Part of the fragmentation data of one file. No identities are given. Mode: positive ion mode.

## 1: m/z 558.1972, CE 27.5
[424.176,100]
[558.197,28]
[97.065,26]
[407.149,25]
[137.060,25]
[406.165,21]
[293.081,18]
[251.070,13]
[280.097,13]
[310.082,12]
[395.149,11]
[311.091,10]
[162.055,10]
[282.088,9]
[283.096,9]
[309.103,9]
[396.181,8]
[250.062,7]
[278.057,7]
[379.154,7]
[265.089,6]
[298.083,6]
[281.080,6]
[223.075,6]
[69.071,6]
[205.066,6]
[266.081,5]
[292.072,5]

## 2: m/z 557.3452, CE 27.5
[281.136,100]

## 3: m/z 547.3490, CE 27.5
[114.128,100]
[72.082,9]
[547.349,5]
[58.066,5]

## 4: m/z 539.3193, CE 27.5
[539.319,100]
[57.071,1]
[67.055,1]
[81.071,1]
[209.118,1]
[71.086,1]
[95.086,1]
[239.237,1]
[79.055,1]
[55.055,1]
[91.055,1]
[83.086,1]
[93.071,1]
[111.044,1]
[184.074,1]
[105.070,1]
[109.102,1]
[69.034,1]
[73.029,1]
[85.029,1]
[95.049,1]
[97.102,1]
[145.102,1]
[313.275,1]
[521.381,1]

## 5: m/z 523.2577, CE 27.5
[299.117,100]
[523.258,93]
[56.966,55]
[223.101,50]
[317.127,41]
[70.981,36]
[241.111,32]
[187.064,22]
[173.049,19]
[322.132,18]
[281.105,13]
[88.992,10]
[169.053,10]
[155.038,9]
[159.033,6]
[205.074,5]
[225.116,5]
[221.085,5]
[191.059,4]
[201.079,4]
[239.096,4]
[255.127,4]
[141.022,4]
[264.127,4]

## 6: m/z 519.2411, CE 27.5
[519.242,100]
[357.188,3]
[487.214,1]
[144.084,1]
[137.060,1]
[459.219,1]
[70.066,1]
[287.107,1]
[85.029,1]

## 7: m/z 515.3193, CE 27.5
[515.319,100]
[81.071,1]
[67.055,1]
[105.070,1]
[185.042,1]

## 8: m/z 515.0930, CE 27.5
[515.092,100]
[98.976,89]
[261.029,68]
[201.007,67]
[219.018,60]
[455.108,53]
[232.997,47]
[56.966,46]
[110.976,46]
[208.997,41]
[353.039,40]
[170.997,38]
[190.987,38]
[128.986,36]
[149.012,35]
[237.028,34]
[158.997,32]
[335.029,31]
[189.007,30]
[279.039,28]
[116.986,28]
[293.054,27]
[243.018,26]
[321.049,25]
[381.071,24]
[131.002,23]
[182.997,22]
[146.997,21]

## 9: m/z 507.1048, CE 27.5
[255.020,100]
[243.020,83]
[345.052,73]
[219.020,46]
[285.031,37]
[261.031,32]
[273.031,32]
[327.040,28]
[201.009,28]
[303.041,26]
[267.020,23]
[387.062,22]
[297.031,20]
[237.009,18]
[177.009,17]
[231.020,15]
[213.010,11]
[357.052,11]
[363.062,10]
[215.025,9]
[203.025,8]
[225.008,8]
[279.018,7]
[227.025,6]
[205.004,6]
[339.041,6]
[98.976,5]
[309.031,5]

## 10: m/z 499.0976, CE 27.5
[261.028,100]
[98.976,86]
[201.007,66]
[321.049,57]
[219.018,52]
[279.039,41]
[110.976,34]
[170.997,31]
[128.986,30]
[116.986,29]
[158.997,28]
[237.028,27]
[243.018,24]
[182.997,22]
[189.007,20]
[499.098,19]
[177.007,18]
[291.038,18]
[143.002,18]
[56.966,17]
[351.061,14]
[146.996,12]
[161.012,12]
[273.028,11]
[381.071,10]
[333.049,9]
[399.081,9]
[84.960,9]

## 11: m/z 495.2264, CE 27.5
[241.111,100]
[495.225,81]
[259.122,72]
[285.101,68]
[56.966,34]
[303.112,34]
[267.090,16]
[303.178,11]
[223.100,10]
[264.127,6]
[97.065,5]
[308.118,5]
[71.953,5]
[302.175,4]
[282.137,4]

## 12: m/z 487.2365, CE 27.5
[281.106,100]
[487.237,49]
[299.117,45]
[56.966,23]
[263.095,17]
[304.122,11]
[171.033,8]
[153.022,8]
[185.048,7]
[199.064,6]
[325.145,5]
[203.059,5]
[217.075,4]
[251.095,4]

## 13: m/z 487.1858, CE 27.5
[98.976,100]
[307.122,60]
[265.111,48]
[325.132,31]
[487.193,31]
[116.986,30]
[158.997,20]
[427.164,20]
[367.143,18]
[283.122,17]
[56.966,13]
[177.007,13]
[445.175,10]
[247.100,7]
[134.997,6]

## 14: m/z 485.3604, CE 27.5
[485.361,100]
[57.071,1]
[81.071,1]
[284.264,1]
[71.086,1]
[88.076,1]
[143.014,1]

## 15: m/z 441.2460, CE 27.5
[441.246,100]
[81.071,1]
[85.029,1]
[69.071,1]
[95.086,1]
[97.065,1]
[107.086,1]
[79.055,1]
[93.070,1]
[98.976,1]
[105.070,1]
[121.102,1]
[67.055,1]
[423.237,1]
[56.966,1]
[91.055,1]
[127.039,1]
[158.997,1]
[316.140,1]

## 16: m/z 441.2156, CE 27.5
[441.215,100]
[283.122,67]
[56.966,53]
[363.185,52]
[269.106,51]
[265.111,39]
[251.096,30]
[243.090,30]
[349.169,22]
[98.976,21]
[331.158,11]
[381.194,11]
[70.981,11]
[195.070,10]
[257.106,10]
[261.101,10]
[229.075,9]
[337.169,9]
[306.137,8]
[184.074,8]
[211.065,7]
[213.080,7]
[173.049,6]
[187.064,6]
[292.122,6]
[237.080,6]
[116.986,6]
[155.038,5]

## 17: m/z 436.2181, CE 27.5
[436.223,100]
[93.070,75]
[107.086,74]
[135.117,58]
[85.029,31]
[127.039,24]
[265.086,23]
[91.055,19]
[81.071,18]
[322.144,16]
[95.086,15]
[97.029,15]
[105.019,14]
[87.008,14]
[69.034,13]
[155.118,13]
[145.050,12]
[79.055,12]
[109.029,11]
[81.034,11]
[97.065,10]
[219.080,10]
[247.075,10]
[291.065,8]
[348.123,8]
[231.051,7]
[237.092,7]
[55.055,7]

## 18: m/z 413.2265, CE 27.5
[331.224,100]
[104.993,5]
[81.071,4]

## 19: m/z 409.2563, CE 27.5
[409.256,100]
[349.167,1]
[309.168,1]
[56.965,1]
[93.071,1]
[367.179,1]
[67.055,1]
[81.070,1]
[95.086,1]
[91.055,1]
[107.086,1]
[295.152,1]
[331.158,1]

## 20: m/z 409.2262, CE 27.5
[391.215,100]
[98.976,95]
[116.986,59]
[134.997,22]
[56.966,13]
[140.002,11]
[409.226,7]
[67.055,6]
[81.071,6]
[158.013,6]
[95.086,5]

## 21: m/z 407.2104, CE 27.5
[98.976,100]
[389.200,84]
[116.986,48]
[134.997,12]
[56.966,10]
[140.002,8]
[407.211,7]

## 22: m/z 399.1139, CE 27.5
[339.093,100]
[357.103,50]
[195.050,37]
[137.060,18]
[399.117,16]
[294.058,15]
[291.071,14]
[221.050,12]
[309.082,11]
[245.051,10]
[213.060,10]
[249.061,10]
[145.035,10]
[173.030,10]
[119.019,9]
[237.061,9]
[131.019,7]
[155.019,6]
[101.009,6]
[185.030,6]
[273.060,6]
[161.030,6]
[246.037,6]
[98.976,5]
[231.050,5]
[255.072,5]
[91.055,5]
[177.040,5]

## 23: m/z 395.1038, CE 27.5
[133.035,100]
[98.976,88]
[295.091,80]
[175.045,48]
[395.103,47]
[56.966,47]
[174.992,42]
[128.986,37]
[217.055,36]
[187.045,33]
[193.002,32]
[146.996,31]
[211.045,31]
[70.981,31]
[201.061,29]
[189.007,28]
[303.001,27]
[237.028,26]
[219.018,25]
[277.081,24]
[151.045,24]
[110.976,23]
[158.997,20]
[161.029,17]
[116.986,17]
[165.007,16]
[288.987,16]
[207.018,16]

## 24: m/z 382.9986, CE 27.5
[98.976,100]
[277.008,73]
[258.998,65]
[116.986,41]
[134.997,10]
[56.966,7]
[240.986,6]

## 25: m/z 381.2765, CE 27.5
[381.277,100]
[81.071,4]
[89.060,4]
[119.086,4]
[95.086,4]
[93.070,4]
[105.070,3]
[195.123,3]
[133.101,3]
[131.085,3]
[145.101,3]
[79.055,3]
[107.086,3]
[57.071,2]
[173.133,2]
[91.055,2]
[196.127,2]
[67.055,2]
[147.117,2]
[175.111,2]
[121.102,2]
[69.071,2]
[71.086,2]
[86.097,2]
[117.070,2]
[157.102,2]
[56.966,1]
[133.086,1]

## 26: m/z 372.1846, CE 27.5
[349.168,100]
[331.156,28]
[372.184,15]
[56.965,8]
[199.064,7]
[217.075,5]

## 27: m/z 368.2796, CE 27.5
[81.070,100]
[91.055,99]
[309.278,89]
[69.071,65]
[67.055,61]
[83.086,56]
[55.055,53]
[93.070,52]
[121.102,51]
[95.087,48]
[133.102,42]
[119.086,41]
[79.055,40]
[99.080,38]
[179.034,35]
[102.076,35]
[56.982,32]

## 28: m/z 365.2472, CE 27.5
[365.242,100]
[105.070,56]
[93.070,54]
[173.133,50]
[119.086,50]
[145.101,46]
[91.055,46]
[131.086,39]
[121.101,38]
[107.086,37]
[79.055,36]
[157.101,36]
[347.236,35]
[67.055,34]
[95.050,34]
[191.143,33]
[95.086,31]
[143.086,31]
[81.071,29]
[183.117,28]
[133.101,25]
[207.117,22]
[209.132,22]
[169.101,21]
[159.117,21]
[55.055,20]
[109.101,20]
[171.117,20]

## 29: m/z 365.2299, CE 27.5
[365.230,100]
[70.882,1]
[93.071,1]
[81.071,1]
[105.070,1]
[67.055,1]
[303.181,1]
[191.144,1]
[209.115,1]

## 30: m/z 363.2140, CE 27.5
[363.214,100]
[235.130,1]
[137.057,1]
[96.081,1]

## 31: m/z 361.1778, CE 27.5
[361.178,100]
[81.071,31]
[93.070,25]
[97.065,21]
[105.070,18]
[56.966,17]
[79.055,16]
[147.118,15]
[249.970,15]
[121.102,15]
[342.282,15]
[91.055,14]
[230.850,14]
[110.029,14]
[55.055,13]
[57.955,13]
[123.088,12]
[69.070,12]

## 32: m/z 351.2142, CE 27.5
[351.214,100]
[67.055,1]
[81.071,1]
[79.055,1]
[105.070,1]
[93.070,1]
[69.071,1]
[107.086,1]
[55.055,1]
[91.055,1]
[95.086,1]
[277.217,1]
[333.192,1]
[71.086,1]
[83.087,1]
[111.081,1]
[123.008,1]
[137.096,1]
[147.117,1]
[201.097,1]
[213.097,1]

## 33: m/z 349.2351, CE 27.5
[349.235,100]
[235.131,1]
[249.146,1]
[79.055,1]
[88.113,1]
[93.071,1]
[237.167,1]
[107.050,1]
[179.143,1]
[236.165,1]

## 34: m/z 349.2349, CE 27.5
[349.235,100]
[114.910,1]
[322.120,1]
[337.666,1]

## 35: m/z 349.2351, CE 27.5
[349.235,100]
[69.964,1]
[249.146,1]
[81.070,1]
[95.086,1]
[179.144,1]
[67.055,1]
[79.055,1]

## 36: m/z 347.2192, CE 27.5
[347.219,100]
[70.156,2]
[277.141,1]

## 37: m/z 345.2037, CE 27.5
[345.204,100]
[70.001,1]
[67.055,1]
[79.055,1]

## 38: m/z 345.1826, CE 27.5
[345.178,100]
[270.921,46]
[342.392,43]
[187.184,41]
[300.301,40]
[119.085,39]
[238.796,37]
[216.209,36]
[70.914,33]

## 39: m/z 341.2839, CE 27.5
[81.071,100]
[119.086,99]
[93.070,81]
[341.288,78]
[95.086,73]
[107.086,66]
[121.101,60]
[283.242,52]
[105.070,46]
[323.274,46]
[149.133,45]
[109.102,43]
[159.117,40]
[163.148,35]
[135.117,34]
[173.133,29]
[191.180,28]
[187.148,26]
[133.101,25]
[161.133,25]
[69.071,25]
[145.101,23]
[91.055,23]
[67.055,23]
[71.050,23]
[147.117,22]
[79.055,20]
[55.055,19]

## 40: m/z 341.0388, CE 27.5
[341.039,100]
[133.035,64]
[281.018,45]
[201.061,42]
[175.045,35]
[185.029,23]
[171.050,21]
[267.002,20]
[145.035,19]
[167.019,15]
[217.056,15]
[161.030,13]
[195.989,12]
[157.035,12]
[151.045,12]
[248.992,11]
[103.025,11]
[187.045,11]
[98.976,11]
[305.017,10]
[239.007,10]
[139.024,9]
[230.982,9]
[189.061,9]
[127.024,9]
[85.014,8]
[101.009,8]
[115.024,8]

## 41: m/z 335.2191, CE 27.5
[335.219,100]
[71.169,1]
[235.131,1]
[110.907,1]

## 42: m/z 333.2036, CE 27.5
[333.204,100]
[69.939,3]
[98.985,1]
[166.139,1]
[315.190,1]
[78.035,1]
[82.960,1]

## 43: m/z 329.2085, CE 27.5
[329.209,100]
[98.985,5]
[69.407,3]
[69.402,2]
[288.237,1]

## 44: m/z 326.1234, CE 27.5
[164.071,100]
[98.976,7]
[146.080,5]
[326.123,4]

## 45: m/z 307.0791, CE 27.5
[307.080,100]
[265.077,24]
[119.019,23]
[101.009,22]
[261.031,20]
[247.030,20]
[247.068,16]
[157.035,13]
[145.035,13]
[131.019,12]
[98.976,11]
[187.009,11]
[215.004,11]
[143.019,10]
[133.035,10]
[173.029,10]
[221.050,10]
[155.019,9]
[161.029,9]
[115.025,8]
[56.966,7]
[187.045,7]
[175.045,7]
[266.036,6]
[113.009,6]
[203.040,6]
[229.019,5]
[289.039,4]

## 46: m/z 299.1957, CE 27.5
[299.197,100]
[95.086,2]
[67.055,1]
[109.102,1]
[81.070,1]
[105.070,1]
[145.101,1]
[147.080,1]

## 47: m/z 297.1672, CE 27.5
[297.167,100]
[67.055,2]
[184.073,2]
[81.070,1]
[79.055,1]
[93.070,1]
[95.086,1]
[69.071,1]
[71.077,1]
[104.107,1]
[107.085,1]
[55.055,1]
[95.050,1]
[145.101,1]
[91.055,1]
[109.102,1]
[187.149,1]
[86.097,1]
[71.081,1]
[81.034,1]
[98.976,1]
[121.102,1]
[133.101,1]
[57.034,1]
[60.082,1]
[97.065,1]
[105.071,1]
[117.070,1]

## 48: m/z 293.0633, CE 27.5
[293.063,100]
[143.019,5]
[149.012,4]
[56.966,4]
[98.976,4]
[161.030,4]
[173.030,3]
[131.002,3]
[110.976,2]
[203.041,2]
[148.048,2]
[82.034,2]
[188.011,2]

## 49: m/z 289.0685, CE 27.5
[119.019,100]
[101.009,68]
[217.020,55]
[98.976,49]
[133.035,43]
[161.030,43]
[199.009,34]
[187.009,29]
[131.019,25]
[171.014,24]
[247.030,23]
[189.025,22]
[274.975,21]
[289.070,19]
[143.019,18]
[115.024,16]
[173.030,16]
[219.036,16]
[116.986,15]
[172.944,14]
[265.041,13]
[56.966,13]
[168.998,13]
[191.040,13]
[137.030,12]
[147.014,12]
[185.030,12]
[82.998,9]

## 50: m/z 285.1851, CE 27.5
[285.188,100]
[121.102,56]
[81.034,45]
[119.086,42]
[145.101,38]
[193.123,37]
[107.086,37]
[91.055,35]
[105.070,35]
[95.086,33]
[157.101,32]
[131.086,32]
[81.071,30]
[93.070,29]
[199.148,25]
[67.055,25]
[159.117,25]
[109.102,25]
[79.055,24]
[171.117,24]
[267.178,23]
[133.101,22]
[173.133,21]
[95.050,21]
[83.086,20]
[85.029,20]
[211.133,20]
[143.085,18]

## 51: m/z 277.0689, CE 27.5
[98.976,100]
[116.986,26]
[56.966,26]
[277.071,26]
[258.998,24]
[161.029,18]
[219.018,16]
[101.009,13]
[237.028,13]
[110.976,13]
[128.986,12]
[177.008,11]
[119.019,11]
[158.996,10]
[143.019,9]
[146.997,9]
[70.981,9]
[245.051,8]
[133.035,7]
[173.029,6]
[189.007,5]
[85.029,5]
[131.019,5]
[134.996,5]

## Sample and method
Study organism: Boehmeria nivea
Instrument: Q Exactive
Data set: Reference metabolome of Boehmeria nivea, several tissues, redundant spectra removed
